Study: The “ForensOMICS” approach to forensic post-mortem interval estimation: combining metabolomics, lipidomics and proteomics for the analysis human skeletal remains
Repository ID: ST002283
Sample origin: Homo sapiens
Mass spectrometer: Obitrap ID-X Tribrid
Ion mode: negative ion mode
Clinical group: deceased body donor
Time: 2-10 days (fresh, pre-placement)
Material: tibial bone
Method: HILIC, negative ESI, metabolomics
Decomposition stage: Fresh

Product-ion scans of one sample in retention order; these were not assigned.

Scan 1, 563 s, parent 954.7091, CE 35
98.9216 3
137.9632 4
140.1674 4
199.9690 5
206.8347 6
272.1485 6
330.9314 6
409.8215 6
546.4417 6
776.5469 40
908.6428 100

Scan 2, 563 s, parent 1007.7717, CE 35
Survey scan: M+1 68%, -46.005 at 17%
141.9209 9
148.8966 10
281.2472 100
287.2617 12
288.9203 13
291.3431 16
322.3170 12
359.2834 12
605.2950 13
720.4407 13
815.6396 18
940.0625 12
943.7882 14
969.1622 15

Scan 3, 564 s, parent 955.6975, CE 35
101.0180 3
101.0745 3
113.1307 3
127.9912 4
242.7902 5
254.8260 5
255.2313 9
569.0519 6
777.5394 40
794.6835 6
819.5822 22
891.6230 8
909.6461 100

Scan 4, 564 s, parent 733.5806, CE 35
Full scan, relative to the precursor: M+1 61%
90.0394 5
95.1277 4
112.9851 10
117.0628 7
351.4017 10
374.1664 9
474.0574 12
555.3366 16
559.5464 9
627.5184 87
687.4354 31
687.5755 100

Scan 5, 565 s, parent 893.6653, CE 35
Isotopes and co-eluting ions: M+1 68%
129.9204 61
152.0496 74
177.9800 85
240.0996 94
300.2529 76
473.8624 100
648.5397 98
738.5845 88

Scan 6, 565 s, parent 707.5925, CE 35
299.1468 94
311.2541 82
378.0484 100
485.9363 96

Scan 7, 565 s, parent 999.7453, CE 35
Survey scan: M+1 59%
116.1581 7
117.1173 9
143.9548 10
195.9106 10
215.1440 16
255.2316 21
281.2470 100
289.9792 13
305.7202 13
691.2689 11
821.5859 21
916.2719 13
935.7296 54
953.7455 20

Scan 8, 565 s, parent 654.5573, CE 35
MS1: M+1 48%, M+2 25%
143.8490 81
147.1146 71
238.0179 76
285.2086 81
369.4245 76
544.3242 100

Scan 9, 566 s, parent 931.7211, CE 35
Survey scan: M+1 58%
100.9278 12
103.0158 10
114.8944 14
116.0817 15
354.3909 22
378.3987 19
379.4210 22
453.4000 21
593.7521 22
606.8975 19
777.5500 62
794.5644 27
795.5593 100
866.0227 21
867.5999 24

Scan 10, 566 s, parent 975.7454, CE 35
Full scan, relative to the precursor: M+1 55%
123.8375 5
142.9759 6
146.9604 7
188.0139 8
199.0757 7
255.2316 9
281.2470 100
282.2496 8
311.2502 8
647.0174 7
797.5638 12
911.7245 22
921.8412 8
929.7355 8

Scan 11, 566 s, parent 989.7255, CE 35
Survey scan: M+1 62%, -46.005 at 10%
99.0808 8
107.0081 10
115.0668 10
154.1935 14
231.8714 13
246.2263 14
255.2316 38
281.2469 100
281.2632 21
331.1904 17
332.8605 15
558.7922 17
635.9470 16
943.7832 64

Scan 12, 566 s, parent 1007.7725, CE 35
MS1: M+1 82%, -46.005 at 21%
104.0224 9
106.8980 9
139.8840 11
174.8209 13
247.8719 14
252.1097 14
253.2162 22
255.2316 31
281.2472 100
283.2621 17
324.7474 16
336.9113 15
466.8904 16

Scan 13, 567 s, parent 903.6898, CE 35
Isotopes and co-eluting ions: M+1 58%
105.1128 51
108.9647 60
116.0663 48
121.0196 57
126.9490 67
129.0383 47
221.9536 81
227.0822 97
230.0770 84
413.8006 100
528.7707 86

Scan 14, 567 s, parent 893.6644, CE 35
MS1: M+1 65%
97.8622 49
143.0374 66
144.9758 83
154.0052 72
155.1793 63
238.8686 100
259.2672 94
316.9254 86
481.5147 86
507.3708 91
629.5726 91

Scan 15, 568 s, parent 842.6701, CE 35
119.8830 13
166.0304 16
233.8590 20
251.3034 18
315.3712 18
369.1841 18
628.0759 21
693.0307 18
706.4982 36
726.3534 19
778.5462 68
796.5599 100
796.6631 35

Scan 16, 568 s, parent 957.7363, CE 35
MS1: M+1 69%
115.0053 13
121.0269 15
136.1076 15
199.9860 19
236.9744 19
255.2316 32
262.2558 18
281.2480 37
355.1005 20
386.1546 21
586.9176 23
779.5372 44
821.5831 51
911.6472 100
957.7379 45

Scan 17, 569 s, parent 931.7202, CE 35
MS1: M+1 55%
104.0153 10
112.0110 8
118.8613 10
144.0970 13
192.1796 14
198.0601 12
230.7963 13
534.3351 17
582.2843 16
600.0118 17
777.5496 29
795.5604 100
867.6002 39

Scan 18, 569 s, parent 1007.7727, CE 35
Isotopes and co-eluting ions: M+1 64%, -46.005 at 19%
108.0997 13
112.9696 16
135.9531 16
158.9731 22
168.1935 19
193.0948 20
252.0156 23
255.2316 34
268.2746 24
281.2472 100
294.2353 23
313.0399 27
805.5873 25

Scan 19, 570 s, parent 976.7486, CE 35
102.0694 17
108.1348 21
147.0868 25
162.8758 26
281.2474 100
282.2511 53
348.4057 30
396.0543 32
607.9744 32
798.5610 35
802.2870 34
912.7281 40
944.8316 34
949.0504 45

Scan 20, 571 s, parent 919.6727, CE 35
158.9745 2
262.3002 2
606.5107 2
609.5093 3
704.4553 2
741.6043 100
873.7002 40

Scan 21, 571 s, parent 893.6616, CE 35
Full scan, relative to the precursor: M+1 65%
99.0576 44
105.8703 53
114.8776 45
118.9017 53
172.0802 80
193.9414 58
205.0492 71
243.7747 81
273.2130 83
404.8089 100
508.2845 75

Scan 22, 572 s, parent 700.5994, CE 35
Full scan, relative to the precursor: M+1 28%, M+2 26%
147.9412 46
372.7661 46
521.9430 37
522.3446 100
654.4406 54
692.6459 44
700.6024 60

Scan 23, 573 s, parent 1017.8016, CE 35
112.9848 8
134.1580 8
139.8574 7
146.0404 8
147.1318 8
224.0209 9
253.0293 9
260.2936 9
263.7066 11
281.2470 100
283.2625 11
343.8730 11
415.3276 11
657.2181 11
825.6573 11
853.6473 12
975.0410 11

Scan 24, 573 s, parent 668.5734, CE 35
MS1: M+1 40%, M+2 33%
143.0817 49
204.0589 54
225.1811 56
248.8106 52
266.9649 52
270.3055 52
295.0320 47
624.5933 100

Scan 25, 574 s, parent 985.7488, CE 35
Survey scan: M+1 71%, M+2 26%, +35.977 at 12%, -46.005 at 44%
152.8183 21
222.2108 29
255.2311 50
273.9448 33
281.2467 100
283.2625 37
301.2169 29
378.0270 26
407.2160 33
421.7796 27
540.7729 28
711.0878 31

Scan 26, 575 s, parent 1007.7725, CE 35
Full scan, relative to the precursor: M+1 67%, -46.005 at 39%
100.1033 27
123.8378 33
154.0992 52
198.0848 49
259.3267 52
279.2331 58
281.2472 100
298.2383 43
383.3305 49
388.1091 46
541.4727 58
647.4626 58

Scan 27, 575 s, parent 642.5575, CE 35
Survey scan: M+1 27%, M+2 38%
109.8942 13
185.7998 13
218.9741 12
463.2716 16
464.2731 78
502.2547 13
505.3191 22
506.3215 59
523.1488 13
524.0999 13
528.7965 16
567.4832 15
596.3708 100
596.7037 13
605.2508 13

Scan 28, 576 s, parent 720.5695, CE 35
82.0973 8
99.8789 7
112.9858 40
136.1584 10
137.9669 7
156.1020 8
208.9349 8
264.9460 8
276.2553 8
288.1978 44
306.2081 61
344.7164 9
345.8085 8
379.1572 8
431.6649 8
545.5710 9
628.5248 19
656.5578 9
672.8455 9
674.3653 10
674.5583 100
683.6557 8

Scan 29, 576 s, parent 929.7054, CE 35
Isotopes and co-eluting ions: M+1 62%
99.0362 36
112.9851 100
127.0643 52
157.1762 49
188.8230 56
221.0651 58
325.7657 73
472.7086 66

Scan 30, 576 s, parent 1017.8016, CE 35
108.0965 10
112.9851 15
127.1306 10
134.8215 9
136.0670 10
180.1970 13
225.8852 14
235.0289 14
249.1472 16
255.2316 35
256.8247 14
281.2471 100
331.1919 15
368.3973 14
390.8338 17
449.5052 20
453.4888 15
770.4291 16
803.0939 17
839.6353 24
853.6541 38
953.7382 16
971.7392 17

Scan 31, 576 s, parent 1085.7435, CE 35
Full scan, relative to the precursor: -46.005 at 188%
123.0592 19
128.0473 21
136.1726 24
191.1845 30
268.3073 24
269.7555 25
320.8520 28
416.0305 29
534.9599 27
641.9935 26
655.7734 30
673.7515 31
804.9514 32
908.6413 100

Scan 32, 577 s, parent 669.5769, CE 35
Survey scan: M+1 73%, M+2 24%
100.0291 78
139.1447 68
155.0838 69
194.7734 82
282.0777 100
392.1443 79
459.8228 71
529.6197 82
546.2056 86
613.4437 78

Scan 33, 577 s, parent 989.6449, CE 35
112.9846 4
115.9742 3
118.9654 5
120.8745 4
133.9737 4
134.9821 5
146.9604 39
174.9550 100
201.9557 6
203.1062 10
255.2321 15
281.2470 20
318.2536 6
445.2288 7
450.0935 8
517.0844 7
634.9451 6
801.3678 7
918.8158 7
943.7836 15

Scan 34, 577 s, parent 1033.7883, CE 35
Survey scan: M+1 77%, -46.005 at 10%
112.9848 35
113.0486 22
153.1589 26
177.0147 27
275.6933 34
281.2476 100
372.8753 33
409.0663 35
682.9349 36
793.0579 43
968.0797 39

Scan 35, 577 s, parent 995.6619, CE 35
108.0419 9
112.9849 94
121.9614 8
161.8408 11
176.1398 11
180.9722 17
269.7187 14
281.2467 47
283.2623 33
314.8281 12
316.8680 13
342.2504 13
487.3468 13
508.5242 15
540.6328 14
561.6865 15
611.0832 15
766.9977 13
799.6663 100
886.5469 14

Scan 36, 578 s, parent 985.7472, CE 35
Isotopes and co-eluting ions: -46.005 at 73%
102.9563 28
142.0214 25
144.8793 22
157.0432 26
188.9931 29
212.1308 28
255.2315 56
271.7927 31
281.2478 100
286.7009 32
304.8508 34
318.8144 33
351.0606 36
411.8396 32
648.1681 39
799.6645 62

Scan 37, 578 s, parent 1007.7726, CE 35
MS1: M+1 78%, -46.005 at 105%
105.1418 33
143.9434 47
145.0591 45
195.8077 66
212.1130 51
281.2479 100
339.9714 64
564.5541 60
565.8671 59
600.1072 70

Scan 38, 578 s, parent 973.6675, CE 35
99.1022 6
104.9144 6
130.9826 11
158.9778 22
174.1110 8
174.8412 9
251.0070 10
255.2316 14
281.2470 23
288.2090 9
456.9585 10
658.7147 12
712.7372 11
777.5516 37
794.5560 14
795.5602 100
812.4241 11
909.6370 24

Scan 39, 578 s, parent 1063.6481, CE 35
105.9953 21
112.9850 100
122.0487 23
132.0690 23
166.1752 25
196.9975 30
236.0889 26
237.7912 28
238.0177 27
248.9581 30
250.8687 28
251.1126 26
262.7170 29
281.2468 28
307.6955 29
606.6239 34
691.7877 33
748.3124 37
860.8823 36
977.5306 34

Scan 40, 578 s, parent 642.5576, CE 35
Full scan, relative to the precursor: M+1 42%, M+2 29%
273.0374 13
463.2728 25
464.2747 94
505.3214 15
506.3216 86
596.3706 100
